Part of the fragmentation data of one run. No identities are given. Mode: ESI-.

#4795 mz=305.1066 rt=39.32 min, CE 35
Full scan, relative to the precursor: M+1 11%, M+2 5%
M/Z | 96.8930 | 261.1751
Relative | 100 | 6

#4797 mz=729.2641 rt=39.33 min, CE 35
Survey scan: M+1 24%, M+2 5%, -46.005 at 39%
M/Z | 327.1003 | 341.1422 | 391.3576 | 463.2803 | 481.1712 | 495.1287 | 507.2684 | 511.2717 | 525.2117 | 552.6108 | 553.3084 | 567.3053 | 568.4164 | 613.3787 | 623.6351 | 627.3454 | 629.1705 | 631.2313 | 643.1859 | 647.7203 | 649.4769 | 667.2429 | 669.2856 | 677.0870 | 685.2933 | 693.3652 | 699.4354 | 711.1319
Relative | 12 | 12 | 21 | 11 | 44 | 9 | 14 | 11 | 8 | 16 | 20 | 21 | 33 | 7 | 7 | 19 | 7 | 9 | 12 | 54 | 16 | 10 | 9 | 7 | 80 | 14 | 7 | 100

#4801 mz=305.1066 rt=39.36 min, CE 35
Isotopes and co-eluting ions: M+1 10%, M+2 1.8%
M/Z | 96.9937 | 261.0945
Relative | 100 | 5

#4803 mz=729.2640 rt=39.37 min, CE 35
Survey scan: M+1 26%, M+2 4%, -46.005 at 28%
M/Z | 327.1744 | 341.1099 | 458.4641 | 481.3422 | 507.3463 | 524.7259 | 525.3876 | 549.5178 | 553.2243 | 567.2872 | 568.2806 | 569.3701 | 609.5796 | 617.1735 | 621.1130 | 626.7709 | 629.0781 | 635.0866 | 639.5717 | 643.2485 | 651.4595 | 685.2131 | 693.4210 | 697.3174 | 699.3542 | 706.8845 | 710.6219 | 711.4119
Relative | 18 | 9 | 11 | 33 | 31 | 11 | 24 | 8 | 13 | 8 | 44 | 12 | 7 | 8 | 10 | 10 | 11 | 12 | 14 | 9 | 8 | 66 | 14 | 13 | 8 | 17 | 18 | 100

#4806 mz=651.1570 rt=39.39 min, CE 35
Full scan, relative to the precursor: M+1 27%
M/Z | 285.1064 | 327.1947 | 429.1510 | 447.1190 | 488.1877 | 489.1655 | 591.1645
Relative | 24 | 7 | 3 | 100 | 6 | 48 | 5

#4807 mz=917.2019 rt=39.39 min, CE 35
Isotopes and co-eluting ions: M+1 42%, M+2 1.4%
M/Z | 437.0941 | 507.1630 | 601.3561 | 651.2484 | 661.1268 | 685.4737 | 715.3154 | 753.2385 | 754.2530 | 755.5169 | 873.9597
Relative | 37 | 63 | 25 | 24 | 100 | 37 | 30 | 25 | 15 | 51 | 31

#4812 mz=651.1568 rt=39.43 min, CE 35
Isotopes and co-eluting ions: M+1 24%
M/Z | 285.2006 | 327.1555 | 429.1011 | 447.1422 | 489.0635 | 591.2560
Relative | 25 | 7 | 3 | 100 | 54 | 4

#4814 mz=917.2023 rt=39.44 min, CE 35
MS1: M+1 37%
M/Z | 442.3528 | 472.3009 | 530.5613 | 593.3233 | 601.1544 | 701.3234 | 737.7846 | 741.6287 | 755.0989 | 755.8751 | 763.3117 | 797.9233 | 827.3646 | 829.5059 | 873.1975 | 886.4042 | 887.1523 | 899.1826
Relative | 46 | 19 | 20 | 45 | 27 | 41 | 12 | 66 | 13 | 33 | 100 | 28 | 32 | 32 | 33 | 45 | 23 | 46

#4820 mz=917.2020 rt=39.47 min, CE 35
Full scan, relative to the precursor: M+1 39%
M/Z | 377.3994 | 387.0999 | 400.2080 | 485.2389 | 496.0229 | 500.3505 | 531.0593 | 571.3412 | 583.5468 | 593.6005 | 609.0043 | 679.0103 | 693.1580 | 699.1163 | 709.4724 | 733.3571 | 741.4903 | 755.3635 | 763.3355 | 787.6343 | 795.5705 | 825.5818 | 831.2126 | 839.0580 | 871.0367 | 886.1299 | 887.4337 | 899.4765
Relative | 48 | 17 | 9 | 9 | 14 | 9 | 24 | 9 | 8 | 28 | 27 | 13 | 9 | 14 | 23 | 45 | 28 | 100 | 38 | 16 | 9 | 16 | 26 | 43 | 9 | 18 | 17 | 48

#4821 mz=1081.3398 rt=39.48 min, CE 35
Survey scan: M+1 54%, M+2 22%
M/Z | 1045.4482
Relative | 100

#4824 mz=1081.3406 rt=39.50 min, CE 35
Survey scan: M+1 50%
M/Z | 649.1031 | 797.0081 | 822.2844 | 883.1158 | 917.5366 | 1019.3060
Relative | 100 | 26 | 43 | 19 | 34 | 39

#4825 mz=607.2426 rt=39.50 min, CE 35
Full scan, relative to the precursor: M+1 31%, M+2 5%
M/Z | 232.9842 | 269.0748 | 270.0317 | 271.0686 | 335.4156 | 367.2747 | 419.4665 | 427.5206 | 431.2119 | 445.2051 | 446.3536 | 471.2410 | 474.2885 | 475.1171 | 477.1902 | 485.3185 | 489.3689 | 501.2610 | 527.2974 | 535.1132 | 545.9619 | 547.2827 | 561.1740 | 563.1978 | 565.2112 | 571.5266 | 589.2872 | 598.1425
Relative | 12 | 28 | 8 | 16 | 7 | 7 | 12 | 13 | 18 | 25 | 8 | 8 | 7 | 18 | 11 | 7 | 10 | 21 | 25 | 9 | 12 | 10 | 39 | 69 | 15 | 13 | 100 | 21

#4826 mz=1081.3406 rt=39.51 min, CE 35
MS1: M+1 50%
M/Z | 574.3190 | 594.3702 | 732.2125 | 733.0150 | 808.4120 | 906.5680 | 981.7795 | 994.0201 | 1021.2817 | 1061.7483 | 1063.6322 | 1064.3177
Relative | 40 | 56 | 79 | 90 | 69 | 91 | 100 | 49 | 49 | 93 | 52 | 28

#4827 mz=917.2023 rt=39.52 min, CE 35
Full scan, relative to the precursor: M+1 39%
M/Z | 320.3883 | 391.1678 | 511.2255 | 532.5560 | 562.6139 | 594.0784 | 693.3463 | 695.0026 | 696.2731 | 738.1490 | 741.2762 | 742.5545 | 756.9106 | 763.2979 | 764.2374 | 830.0197 | 846.3265 | 877.5286 | 888.4343 | 900.1230
Relative | 13 | 21 | 28 | 16 | 25 | 16 | 58 | 29 | 21 | 25 | 14 | 35 | 84 | 21 | 100 | 45 | 67 | 27 | 21 | 15

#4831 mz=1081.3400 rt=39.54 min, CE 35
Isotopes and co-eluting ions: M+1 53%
M/Z | 381.2105 | 603.2015 | 696.0609 | 905.3248 | 959.0977
Relative | 67 | 99 | 51 | 100 | 80

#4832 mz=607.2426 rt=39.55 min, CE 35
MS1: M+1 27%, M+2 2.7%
M/Z | 191.1131 | 237.2076 | 269.2026 | 271.1699 | 283.9972 | 313.2102 | 336.9724 | 367.3842 | 371.3304 | 397.1695 | 405.3148 | 421.1780 | 425.2357 | 431.2554 | 474.4675 | 475.2256 | 477.0523 | 487.2897 | 519.3130 | 527.4199 | 535.3681 | 545.3887 | 547.1579 | 561.3255 | 563.2890 | 565.5034 | 589.2925 | 592.4349
Relative | 7 | 6 | 18 | 19 | 6 | 7 | 7 | 6 | 5 | 5 | 7 | 5 | 7 | 21 | 12 | 8 | 8 | 39 | 16 | 18 | 12 | 10 | 28 | 12 | 36 | 14 | 100 | 10

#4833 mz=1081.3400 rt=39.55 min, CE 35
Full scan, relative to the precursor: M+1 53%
M/Z | 459.2200 | 516.9276 | 574.2787 | 803.2142 | 836.4631 | 948.5476 | 960.5157 | 994.8481 | 1038.3423 | 1051.6461 | 1063.1542 | 1064.5618
Relative | 25 | 33 | 95 | 43 | 52 | 30 | 100 | 67 | 33 | 43 | 30 | 33

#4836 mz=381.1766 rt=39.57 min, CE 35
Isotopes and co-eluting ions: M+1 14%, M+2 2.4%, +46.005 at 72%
M/Z | 161.0319 | 233.1347 | 249.0868
Relative | 11 | 3 | 100

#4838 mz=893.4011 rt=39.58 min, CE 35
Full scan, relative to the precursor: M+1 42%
M/Z | 316.2058 | 327.1753 | 371.3634 | 475.0845 | 477.4323 | 499.3541 | 506.2271 | 540.2159 | 549.1806 | 609.2393 | 614.7198 | 621.3722 | 665.1092 | 677.2128 | 721.4588 | 731.3217 | 743.2135 | 771.4855 | 782.9306 | 803.2181 | 813.6559 | 827.2439 | 831.0587 | 843.6529 | 849.1351 | 862.8588 | 873.0025 | 875.2040
Relative | 29 | 13 | 34 | 17 | 19 | 26 | 25 | 12 | 17 | 16 | 15 | 14 | 22 | 19 | 19 | 77 | 38 | 63 | 12 | 17 | 24 | 32 | 51 | 13 | 100 | 16 | 25 | 57

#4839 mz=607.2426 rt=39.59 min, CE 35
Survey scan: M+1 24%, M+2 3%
M/Z | 192.9877 | 241.0784 | 269.0591 | 270.3093 | 271.0648 | 275.2111 | 300.9877 | 353.1318 | 371.2044 | 401.2886 | 431.2667 | 445.0610 | 473.1827 | 475.2169 | 481.2633 | 487.2790 | 489.2078 | 491.3352 | 519.0792 | 522.9852 | 527.8220 | 547.3514 | 561.1153 | 563.3342 | 565.3118 | 571.2056 | 577.0161 | 589.2394
Relative | 4 | 4 | 11 | 6 | 13 | 5 | 7 | 4 | 4 | 4 | 11 | 5 | 14 | 16 | 5 | 5 | 7 | 12 | 6 | 7 | 6 | 11 | 20 | 37 | 15 | 5 | 6 | 100

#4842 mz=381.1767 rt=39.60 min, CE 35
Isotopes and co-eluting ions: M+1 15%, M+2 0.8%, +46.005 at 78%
M/Z | 160.9897 | 233.1102 | 249.0783
Relative | 11 | 2 | 100

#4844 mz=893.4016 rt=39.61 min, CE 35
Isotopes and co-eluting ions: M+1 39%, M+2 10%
M/Z | 313.0042 | 392.2283 | 415.4094 | 431.0844 | 477.3450 | 507.2498 | 522.8126 | 531.4332 | 536.9329 | 551.2949 | 563.2209 | 569.5424 | 639.2789 | 652.8399 | 665.3636 | 697.4896 | 715.5799 | 771.0839 | 801.1707 | 831.0785 | 832.0585 | 833.1777 | 843.6599 | 844.3660 | 845.1953 | 848.9193 | 863.2988 | 875.1613
Relative | 22 | 21 | 11 | 24 | 34 | 25 | 32 | 11 | 48 | 12 | 43 | 12 | 30 | 10 | 15 | 17 | 15 | 33 | 14 | 17 | 22 | 29 | 13 | 13 | 23 | 86 | 16 | 100

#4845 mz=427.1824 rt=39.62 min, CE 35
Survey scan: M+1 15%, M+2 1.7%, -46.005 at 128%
M/Z | 160.9241 | 223.2002 | 247.2387 | 272.9516 | 339.0681 | 381.2799 | 399.4092 | 409.1502 | 411.9790
Relative | 11 | 13 | 33 | 17 | 29 | 100 | 80 | 9 | 33

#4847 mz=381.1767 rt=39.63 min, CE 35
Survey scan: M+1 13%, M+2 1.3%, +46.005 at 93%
M/Z | 160.9856 | 233.0760 | 249.0973
Relative | 11 | 3 | 100

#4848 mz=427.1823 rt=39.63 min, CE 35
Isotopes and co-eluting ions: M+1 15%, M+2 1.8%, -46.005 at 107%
M/Z | 204.9489 | 215.2471 | 240.9981 | 247.1420 | 263.1157 | 265.1756 | 340.6701 | 347.3792 | 356.9781 | 369.3733 | 380.4444 | 381.1137 | 399.2809 | 409.4114
Relative | 4 | 6 | 9 | 8 | 4 | 23 | 7 | 7 | 3 | 10 | 33 | 100 | 10 | 21

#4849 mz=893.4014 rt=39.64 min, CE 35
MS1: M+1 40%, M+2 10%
M/Z | 324.9457 | 360.9621 | 387.1810 | 431.2573 | 436.1964 | 445.4447 | 459.1320 | 488.7953 | 491.4596 | 506.8204 | 522.2563 | 533.8576 | 561.1089 | 679.1789 | 693.1509 | 713.4243 | 731.2903 | 757.2070 | 771.3082 | 787.2018 | 803.2042 | 819.4331 | 831.4463 | 839.4933 | 849.2303 | 857.5891 | 861.1622 | 875.1446
Relative | 12 | 17 | 11 | 18 | 10 | 11 | 12 | 15 | 23 | 19 | 12 | 10 | 11 | 19 | 14 | 14 | 41 | 10 | 11 | 13 | 22 | 14 | 21 | 27 | 47 | 14 | 26 | 100

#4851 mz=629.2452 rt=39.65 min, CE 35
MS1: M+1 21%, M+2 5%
M/Z | 181.1917 | 192.9814 | 217.1852 | 221.1846 | 235.0870 | 242.8945 | 273.2430 | 277.1136 | 291.1718 | 309.3450 | 319.1322 | 337.1918 | 391.3326 | 431.1378 | 443.1713 | 497.3376 | 509.1630 | 585.1632 | 610.7959 | 611.4012
Relative | 3 | 7 | 3 | 2 | 9 | 2 | 58 | 4 | 100 | 2 | 3 | 21 | 2 | 5 | 71 | 14 | 3 | 3 | 2 | 15

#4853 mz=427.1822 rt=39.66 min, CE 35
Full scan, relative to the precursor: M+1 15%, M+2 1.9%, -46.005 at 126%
M/Z | 202.2432 | 207.1386 | 241.1294 | 265.3021 | 267.3292 | 325.2643 | 337.7214 | 381.3470 | 382.8960 | 409.0770
Relative | 19 | 20 | 63 | 68 | 27 | 23 | 19 | 100 | 14 | 18

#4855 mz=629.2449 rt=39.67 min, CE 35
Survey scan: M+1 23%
M/Z | 183.0924 | 193.0391 | 229.2826 | 235.1696 | 273.2630 | 277.0487 | 291.2772 | 315.3697 | 319.2864 | 335.0624 | 337.2079 | 355.1589 | 413.3837 | 431.2850 | 443.1978 | 457.2657 | 496.6773 | 497.3254 | 509.2783 | 585.1334 | 610.7551 | 611.3972
Relative | 2 | 7 | 2 | 12 | 56 | 5 | 100 | 2 | 2 | 2 | 32 | 6 | 3 | 4 | 77 | 5 | 3 | 25 | 5 | 4 | 6 | 21

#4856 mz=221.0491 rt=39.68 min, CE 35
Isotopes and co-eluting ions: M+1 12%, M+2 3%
M/Z | 120.8810
Relative | 100

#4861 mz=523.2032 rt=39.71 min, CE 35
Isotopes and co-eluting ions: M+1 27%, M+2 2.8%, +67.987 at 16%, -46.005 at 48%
M/Z | 155.0789 | 199.0973 | 259.2835 | 343.2883 | 361.3611 | 391.3187 | 399.2247 | 403.3554 | 421.4125 | 433.2311 | 463.3983 | 477.3176 | 481.3354 | 487.3325 | 504.6706 | 505.4343
Relative | 2 | 4 | 3 | 3 | 2 | 4 | 18 | 8 | 2 | 2 | 8 | 100 | 11 | 3 | 3 | 18

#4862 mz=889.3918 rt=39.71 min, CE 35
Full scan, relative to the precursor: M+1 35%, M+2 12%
M/Z | 359.3352 | 461.3735 | 497.5660 | 502.4753 | 507.2983 | 551.1407 | 579.4078 | 592.9913 | 611.7383 | 655.4357 | 661.3998 | 679.4147 | 693.1813 | 697.4417 | 703.2936 | 711.0408 | 713.3931 | 749.9645 | 752.6938 | 755.4681 | 799.0173 | 809.2354 | 839.3222 | 845.4741 | 853.1519 | 859.4660 | 869.4290 | 871.2410
Relative | 9 | 11 | 10 | 13 | 14 | 12 | 8 | 9 | 15 | 20 | 8 | 32 | 17 | 17 | 12 | 13 | 71 | 12 | 11 | 23 | 18 | 29 | 13 | 100 | 34 | 10 | 22 | 94

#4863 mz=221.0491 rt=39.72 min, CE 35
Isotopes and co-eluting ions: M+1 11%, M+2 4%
M/Z | 120.9242
Relative | 100

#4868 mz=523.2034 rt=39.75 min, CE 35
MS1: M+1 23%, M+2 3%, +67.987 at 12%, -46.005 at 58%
M/Z | 199.1397 | 259.2823 | 343.3983 | 361.2957 | 391.2302 | 399.2260 | 403.2401 | 421.3683 | 445.3489 | 463.2964 | 477.2818 | 481.2917 | 504.2968 | 505.3461
Relative | 3 | 5 | 2 | 4 | 4 | 22 | 14 | 3 | 3 | 13 | 100 | 12 | 2 | 25

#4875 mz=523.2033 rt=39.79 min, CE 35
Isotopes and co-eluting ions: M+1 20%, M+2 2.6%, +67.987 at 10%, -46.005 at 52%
M/Z | 199.1472 | 259.2101 | 300.9850 | 341.1404 | 343.0668 | 347.3220 | 361.2197 | 390.1003 | 391.3254 | 399.1412 | 403.2845 | 421.2906 | 433.2177 | 445.4169 | 463.3306 | 477.2706 | 481.3336 | 487.3068 | 505.1979
Relative | 6 | 10 | 2 | 2 | 3 | 2 | 5 | 2 | 10 | 28 | 34 | 7 | 4 | 5 | 21 | 100 | 25 | 4 | 39

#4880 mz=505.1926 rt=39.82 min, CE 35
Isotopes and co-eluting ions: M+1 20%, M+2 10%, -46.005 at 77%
M/Z | 157.0468 | 159.0277 | 160.9932 | 172.9709 | 175.0378 | 193.1045 | 215.1745 | 231.2143 | 235.0346 | 283.0746 | 293.0176 | 301.1467 | 310.9935 | 325.1997 | 329.1395 | 335.0126 | 337.1809 | 343.2942 | 361.3783 | 387.3427 | 445.2170 | 459.1274 | 469.3088 | 475.3643 | 477.2909 | 485.8516 | 487.2025 | 490.1775
Relative | 11 | 4 | 7 | 14 | 24 | 16 | 5 | 4 | 22 | 7 | 5 | 4 | 5 | 11 | 12 | 4 | 16 | 13 | 5 | 11 | 43 | 69 | 12 | 5 | 4 | 7 | 100 | 4

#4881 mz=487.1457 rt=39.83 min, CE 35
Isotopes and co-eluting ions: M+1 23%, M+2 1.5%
M/Z | 157.0034 | 160.9962 | 174.9721 | 269.1789 | 311.0627 | 353.1633 | 365.0891 | 369.1363 | 381.1693 | 383.1233 | 399.3054 | 401.2186 | 425.1860 | 427.1636 | 440.3148 | 441.2989 | 445.2380 | 451.2221 | 469.1978
Relative | 4 | 8 | 8 | 17 | 3 | 2 | 7 | 7 | 18 | 100 | 4 | 17 | 4 | 28 | 2 | 6 | 7 | 9 | 54

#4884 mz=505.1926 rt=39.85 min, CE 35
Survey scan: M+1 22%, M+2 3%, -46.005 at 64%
M/Z | 156.9095 | 161.1083 | 173.0445 | 175.0193 | 191.1950 | 192.9657 | 235.1732 | 263.2676 | 298.9992 | 301.1357 | 311.2628 | 325.2704 | 335.2103 | 337.1926 | 343.0963 | 361.3553 | 373.3050 | 387.3304 | 445.1113 | 457.5560 | 459.0684 | 460.4084 | 461.2466 | 469.2411 | 475.2437 | 477.2723 | 485.2274 | 487.2833
Relative | 10 | 5 | 8 | 15 | 9 | 21 | 14 | 4 | 5 | 7 | 4 | 10 | 5 | 12 | 15 | 4 | 5 | 13 | 61 | 4 | 100 | 4 | 10 | 9 | 3 | 4 | 4 | 74

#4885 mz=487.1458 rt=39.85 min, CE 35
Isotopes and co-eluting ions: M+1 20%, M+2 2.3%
M/Z | 156.9418 | 161.0731 | 175.0757 | 251.1060 | 269.0573 | 353.2088 | 365.2452 | 369.2625 | 381.1740 | 383.2557 | 399.2520 | 401.2256 | 413.1722 | 425.1912 | 427.1574 | 441.2241 | 443.1116 | 445.2128 | 451.2495 | 469.2664
Relative | 5 | 3 | 11 | 2 | 24 | 4 | 5 | 6 | 13 | 100 | 7 | 16 | 2 | 4 | 31 | 7 | 4 | 12 | 9 | 61

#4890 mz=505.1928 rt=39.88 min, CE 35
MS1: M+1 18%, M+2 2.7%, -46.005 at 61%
M/Z | 156.9456 | 158.9462 | 160.9385 | 173.0733 | 174.9662 | 190.9795 | 193.1477 | 214.9949 | 220.9189 | 235.0132 | 301.2166 | 317.1086 | 325.3057 | 329.0856 | 335.1494 | 337.2872 | 343.1751 | 373.3792 | 387.2391 | 401.2581 | 425.2590 | 443.0644 | 445.2095 | 459.0362 | 459.8121 | 461.3069 | 469.3159 | 487.2118
Relative | 8 | 3 | 4 | 17 | 29 | 6 | 26 | 3 | 5 | 23 | 7 | 3 | 18 | 8 | 3 | 16 | 12 | 5 | 11 | 5 | 6 | 9 | 65 | 100 | 4 | 8 | 15 | 95

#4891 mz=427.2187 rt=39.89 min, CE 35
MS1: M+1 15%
M/Z | 149.0568 | 150.0680 | 151.0435 | 193.0105 | 208.2018 | 215.0421 | 219.2335 | 223.1633 | 237.1614 | 241.0809 | 265.2629 | 278.7088 | 307.2444 | 321.3993 | 325.2708 | 327.0251 | 339.1684 | 353.0636 | 365.3430 | 381.1589 | 383.3189 | 408.2564 | 409.4838
Relative | 42 | 3 | 3 | 4 | 5 | 2 | 4 | 12 | 57 | 3 | 3 | 3 | 6 | 9 | 14 | 5 | 32 | 15 | 20 | 100 | 91 | 8 | 9

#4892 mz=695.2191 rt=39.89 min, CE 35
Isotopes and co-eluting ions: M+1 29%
M/Z | 279.1555 | 293.2264 | 294.1525 | 297.2209 | 309.1721 | 312.0977 | 324.1271 | 327.1591 | 337.2149 | 339.1199 | 357.2234 | 651.1356 | 677.2370
Relative | 4 | 2 | 3 | 7 | 35 | 8 | 30 | 87 | 4 | 100 | 4 | 21 | 4

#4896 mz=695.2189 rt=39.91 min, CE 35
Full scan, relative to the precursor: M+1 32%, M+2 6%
M/Z | 279.2399 | 294.1965 | 297.1239 | 309.1144 | 312.1252 | 324.1352 | 327.1509 | 337.2076 | 339.1448 | 357.2221 | 650.7098 | 651.3567 | 677.2618
Relative | 4 | 3 | 5 | 42 | 8 | 30 | 87 | 4 | 100 | 3 | 4 | 8 | 3

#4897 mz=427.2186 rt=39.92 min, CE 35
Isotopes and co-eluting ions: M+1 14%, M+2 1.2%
M/Z | 148.9681 | 193.2121 | 207.1930 | 223.2000 | 233.1078 | 237.0316 | 240.7863 | 257.0789 | 265.1482 | 281.2063 | 294.1312 | 307.2703 | 311.2820 | 321.2849 | 325.1203 | 334.0927 | 339.2662 | 349.2980 | 354.2173 | 359.3218 | 365.2932 | 367.3917 | 380.1523 | 381.3268 | 382.1883 | 383.2557 | 393.2700 | 409.0963
Relative | 27 | 6 | 4 | 4 | 15 | 94 | 3 | 2 | 8 | 9 | 9 | 5 | 3 | 15 | 35 | 7 | 31 | 2 | 4 | 2 | 38 | 4 | 6 | 69 | 5 | 100 | 5 | 7

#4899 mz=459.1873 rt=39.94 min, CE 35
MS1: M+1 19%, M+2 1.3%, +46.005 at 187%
M/Z | 165.0888 | 327.1796
Relative | 5 | 100

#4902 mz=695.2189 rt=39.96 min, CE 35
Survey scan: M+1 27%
M/Z | 279.2912 | 281.1899 | 294.1414 | 297.0622 | 309.0963 | 312.1508 | 324.1506 | 327.1537 | 337.1197 | 339.1796 | 357.2031 | 650.6371 | 651.3234 | 677.3228
Relative | 3 | 2 | 3 | 8 | 39 | 8 | 32 | 92 | 3 | 100 | 3 | 3 | 9 | 2

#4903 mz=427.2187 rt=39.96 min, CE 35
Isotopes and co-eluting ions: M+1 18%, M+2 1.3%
M/Z | 149.0351 | 152.9671 | 193.0579 | 237.1387 | 243.0378 | 249.1172 | 251.2742 | 281.1325 | 321.2745 | 325.2080 | 330.2778 | 334.3579 | 339.1709 | 351.2856 | 355.3519 | 365.2409 | 380.0175 | 381.2193 | 383.2214 | 397.3747 | 399.0869 | 409.2179
Relative | 36 | 2 | 5 | 70 | 2 | 4 | 5 | 5 | 6 | 25 | 3 | 2 | 19 | 4 | 3 | 5 | 2 | 56 | 100 | 2 | 4 | 9

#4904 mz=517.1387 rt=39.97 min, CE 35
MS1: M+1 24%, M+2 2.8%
M/Z | 147.0996 | 149.0803 | 163.9952 | 167.0870 | 171.1861 | 177.0455 | 189.1608 | 193.1038 | 205.0847 | 211.0856 | 223.1562 | 233.0112 | 249.1156 | 257.1257 | 267.1458 | 275.1254 | 282.9922 | 337.1730 | 355.0828 | 401.3134 | 417.1297 | 471.2258 | 472.6784 | 473.3019 | 478.2825 | 481.0521 | 489.1970 | 499.2023
Relative | 6 | 3 | 3 | 30 | 11 | 4 | 83 | 22 | 21 | 100 | 14 | 4 | 88 | 7 | 17 | 5 | 28 | 3 | 10 | 4 | 13 | 6 | 4 | 13 | 9 | 6 | 4 | 14

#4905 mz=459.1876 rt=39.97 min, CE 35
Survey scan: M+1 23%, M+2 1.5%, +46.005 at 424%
M/Z | 165.1568 | 327.2004
Relative | 6 | 100

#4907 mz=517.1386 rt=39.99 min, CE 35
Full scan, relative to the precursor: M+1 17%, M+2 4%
M/Z | 147.1310 | 149.1334 | 160.0863 | 161.0112 | 166.9232 | 171.1726 | 189.1473 | 193.0684 | 205.1483 | 211.0866 | 223.1388 | 232.9627 | 249.1588 | 257.1894 | 267.1063 | 275.0951 | 283.0495 | 337.1348 | 355.2296 | 369.1636 | 401.3657 | 417.2564 | 429.3460 | 459.2938 | 471.4278 | 473.1964 | 478.1674 | 499.1597
Relative | 6 | 5 | 4 | 5 | 27 | 8 | 73 | 22 | 14 | 92 | 18 | 5 | 100 | 10 | 13 | 6 | 40 | 5 | 7 | 4 | 4 | 11 | 4 | 5 | 9 | 7 | 4 | 21

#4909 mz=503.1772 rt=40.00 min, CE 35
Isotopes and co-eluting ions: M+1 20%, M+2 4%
M/Z | 156.9636 | 161.0505 | 174.9613 | 194.9512 | 225.0079 | 233.2647 | 299.0096 | 309.1852 | 327.2863 | 337.1949 | 385.1357 | 397.1030 | 399.2386 | 413.2713 | 415.3984 | 417.1282 | 423.0053 | 441.1699 | 443.2545 | 457.2681 | 459.2931 | 467.3215 | 472.9563 | 483.1728 | 485.1648
Relative | 12 | 7 | 17 | 3 | 2 | 3 | 5 | 2 | 25 | 6 | 4 | 3 | 23 | 4 | 2 | 17 | 3 | 3 | 30 | 9 | 30 | 3 | 4 | 3 | 100

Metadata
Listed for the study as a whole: Petroselinum crispum, blank sample
MS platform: LTQ-FT (Thermo Fisher Scientific)
Sample: treatment: greenhouse grown, 15N labeled; cultivar: Paramount; tissue: shoot; organism: Petroselinum crispum
Project: LC-MS analysis of parsley
Repository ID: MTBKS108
